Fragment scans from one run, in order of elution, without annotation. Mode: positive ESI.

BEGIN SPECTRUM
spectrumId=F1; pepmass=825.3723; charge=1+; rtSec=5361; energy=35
| mz | Abund |
| :-: | :-: |
| 807.4183 | 5 |
| 806.4893 | 6 |
| 708.5683 | 2 |
| 693.2780 | 73 |
| 675.4785 | 4 |
| 405.1391 | 3 |
| 379.0715 | 3 |
| 337.0653 | 3 |
| 271.1466 | 100 |
END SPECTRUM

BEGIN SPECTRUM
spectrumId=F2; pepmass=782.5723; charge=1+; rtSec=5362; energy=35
| mz | Abund |
| :-: | :-: |
| 773.2751 | 21 |
| 764.7289 | 61 |
| 763.7985 | 100 |
| 758.8029 | 96 |
| 741.2315 | 23 |
| 739.6145 | 17 |
| 734.1871 | 28 |
| 720.9214 | 21 |
| 718.8787 | 28 |
| 708.3351 | 35 |
| 691.4293 | 44 |
| 677.2437 | 30 |
| 634.8035 | 27 |
| 612.3492 | 21 |
| 548.2309 | 37 |
| 526.5038 | 37 |
| 502.4000 | 94 |
| 500.5359 | 19 |
| 419.8281 | 28 |
| 386.8173 | 25 |
| 337.2849 | 19 |
END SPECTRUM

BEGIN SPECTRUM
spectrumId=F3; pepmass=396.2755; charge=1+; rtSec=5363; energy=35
| mz | Abund |
| :-: | :-: |
| 387.2193 | 6 |
| 379.0346 | 86 |
| 378.2778 | 67 |
| 377.4513 | 29 |
| 360.8090 | 12 |
| 343.1964 | 11 |
| 303.2793 | 5 |
| 284.3448 | 9 |
| 277.2573 | 100 |
| 259.2174 | 64 |
| 227.2871 | 7 |
| 223.0288 | 7 |
| 217.2068 | 23 |
| 212.9959 | 11 |
| 195.2244 | 8 |
| 167.1324 | 8 |
| 159.0373 | 13 |
| 157.0448 | 11 |
| 148.9944 | 6 |
| 144.9969 | 7 |
| 132.9489 | 5 |
| 121.0020 | 9 |
END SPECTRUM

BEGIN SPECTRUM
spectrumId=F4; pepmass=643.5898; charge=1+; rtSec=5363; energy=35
| mz | Abund |
| :-: | :-: |
| 637.1724 | 21 |
| 625.3860 | 100 |
| 616.2319 | 23 |
| 613.6738 | 33 |
| 607.7976 | 35 |
| 606.0823 | 30 |
| 597.4348 | 45 |
| 589.7768 | 27 |
| 584.6343 | 27 |
| 583.1261 | 69 |
| 581.3345 | 20 |
| 571.4080 | 23 |
| 569.2564 | 46 |
| 567.2625 | 27 |
| 497.5331 | 23 |
| 477.2324 | 34 |
| 446.1224 | 21 |
| 431.2722 | 29 |
| 353.3068 | 25 |
| 295.2908 | 29 |
| 293.1780 | 29 |
| 225.1832 | 23 |
END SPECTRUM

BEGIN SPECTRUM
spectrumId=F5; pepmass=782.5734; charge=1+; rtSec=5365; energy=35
| mz | Abund |
| :-: | :-: |
| 765.5129 | 64 |
| 764.5115 | 49 |
| 763.3167 | 45 |
| 759.5290 | 97 |
| 750.6180 | 38 |
| 740.8301 | 56 |
| 735.9161 | 69 |
| 721.0143 | 49 |
| 720.3094 | 45 |
| 715.8149 | 31 |
| 683.7916 | 60 |
| 646.0140 | 85 |
| 586.2700 | 38 |
| 568.3619 | 71 |
| 551.7777 | 42 |
| 542.3771 | 100 |
| 517.7554 | 42 |
| 502.5927 | 38 |
| 500.2919 | 38 |
| 450.4157 | 45 |
| 423.3097 | 43 |
| 404.2744 | 71 |
END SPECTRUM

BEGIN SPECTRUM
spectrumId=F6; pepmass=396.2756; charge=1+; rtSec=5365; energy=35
| mz | Abund |
| :-: | :-: |
| 378.9666 | 74 |
| 378.0045 | 52 |
| 368.1381 | 5 |
| 355.2775 | 10 |
| 354.3828 | 3 |
| 343.3013 | 9 |
| 281.2707 | 4 |
| 277.1580 | 100 |
| 259.2448 | 37 |
| 241.1155 | 8 |
| 233.2941 | 4 |
| 216.9779 | 9 |
| 213.2698 | 8 |
| 199.1992 | 10 |
| 184.9910 | 5 |
| 175.0739 | 4 |
| 171.0422 | 6 |
| 159.0415 | 15 |
| 156.9258 | 11 |
| 151.1327 | 7 |
| 139.1701 | 7 |
| 132.9664 | 4 |
END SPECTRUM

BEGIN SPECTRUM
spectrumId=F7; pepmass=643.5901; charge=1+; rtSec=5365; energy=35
| mz | Abund |
| :-: | :-: |
| 625.4596 | 100 |
| 615.1093 | 12 |
| 611.3309 | 19 |
| 598.5482 | 12 |
| 585.2574 | 10 |
| 583.5803 | 17 |
| 579.0997 | 14 |
| 569.2284 | 15 |
| 545.8687 | 12 |
| 543.3196 | 12 |
| 537.2866 | 10 |
| 469.9702 | 11 |
| 455.1368 | 27 |
| 446.8536 | 14 |
| 430.1485 | 14 |
| 371.9541 | 17 |
| 355.1071 | 18 |
| 344.2101 | 21 |
| 309.3715 | 10 |
| 241.3046 | 10 |
| 211.0434 | 12 |
| 207.1787 | 17 |
END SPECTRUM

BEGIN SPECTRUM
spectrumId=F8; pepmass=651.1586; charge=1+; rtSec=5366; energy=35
| mz | Abund |
| :-: | :-: |
| 641.6163 | 3 |
| 633.6390 | 2 |
| 633.0106 | 3 |
| 619.5258 | 7 |
| 565.1456 | 5 |
| 519.2049 | 72 |
| 501.2610 | 2 |
| 271.1508 | 100 |
| 183.8605 | 2 |
END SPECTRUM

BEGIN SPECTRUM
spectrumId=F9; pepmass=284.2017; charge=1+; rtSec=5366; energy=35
| mz | Abund |
| :-: | :-: |
| 267.2582 | 9 |
| 266.2162 | 49 |
| 265.2563 | 7 |
| 256.2297 | 100 |
| 254.2322 | 14 |
| 242.1891 | 24 |
| 200.1251 | 31 |
| 199.1300 | 19 |
| 186.1279 | 19 |
| 185.2343 | 15 |
| 184.1641 | 7 |
| 174.1127 | 6 |
| 172.1196 | 12 |
| 171.0499 | 8 |
| 169.8649 | 11 |
| 167.9650 | 7 |
| 160.0692 | 6 |
| 158.0346 | 14 |
| 157.0254 | 92 |
| 156.1615 | 30 |
| 130.0524 | 21 |
| 122.0158 | 11 |
END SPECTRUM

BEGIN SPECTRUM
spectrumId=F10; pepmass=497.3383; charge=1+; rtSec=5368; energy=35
| mz | Abund |
| :-: | :-: |
| 479.3434 | 100 |
| 185.0417 | 32 |
| 184.2359 | 3 |
END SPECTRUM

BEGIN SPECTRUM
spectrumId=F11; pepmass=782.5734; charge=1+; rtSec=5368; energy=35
| mz | Abund |
| :-: | :-: |
| 769.7509 | 22 |
| 764.6478 | 100 |
| 763.4890 | 68 |
| 756.4141 | 17 |
| 737.0270 | 19 |
| 736.1205 | 27 |
| 723.6623 | 17 |
| 705.8677 | 21 |
| 705.1292 | 21 |
| 683.7991 | 22 |
| 652.4514 | 32 |
| 650.0544 | 22 |
| 581.1177 | 26 |
| 569.0947 | 18 |
| 560.6551 | 18 |
| 554.5200 | 16 |
| 501.4385 | 20 |
| 461.8140 | 25 |
| 455.7621 | 32 |
| 417.3127 | 17 |
| 391.4772 | 17 |
| 364.1201 | 17 |
END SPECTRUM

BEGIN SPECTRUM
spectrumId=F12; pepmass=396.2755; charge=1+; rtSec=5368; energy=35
| mz | Abund |
| :-: | :-: |
| 378.6700 | 100 |
| 378.0464 | 16 |
| 377.3912 | 11 |
| 361.3935 | 9 |
| 351.2263 | 4 |
| 349.2304 | 4 |
| 343.1601 | 4 |
| 337.2318 | 6 |
| 304.1741 | 4 |
| 277.1788 | 81 |
| 259.1599 | 38 |
| 235.0750 | 4 |
| 230.9584 | 6 |
| 217.1777 | 3 |
| 189.1921 | 5 |
| 185.0448 | 4 |
| 177.1064 | 4 |
| 170.9383 | 5 |
| 159.1674 | 7 |
| 149.1176 | 3 |
| 145.0558 | 6 |
| 140.9819 | 4 |
END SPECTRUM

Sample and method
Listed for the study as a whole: Petroselinum crispum, blank sample
Mass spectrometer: LTQ-FT (Thermo Fisher Scientific)
This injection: treatment: cultivation shelf grown, 15N labeled; tissue: root; organism: Petroselinum crispum
Title: LC-MS analysis of parsley
Accession: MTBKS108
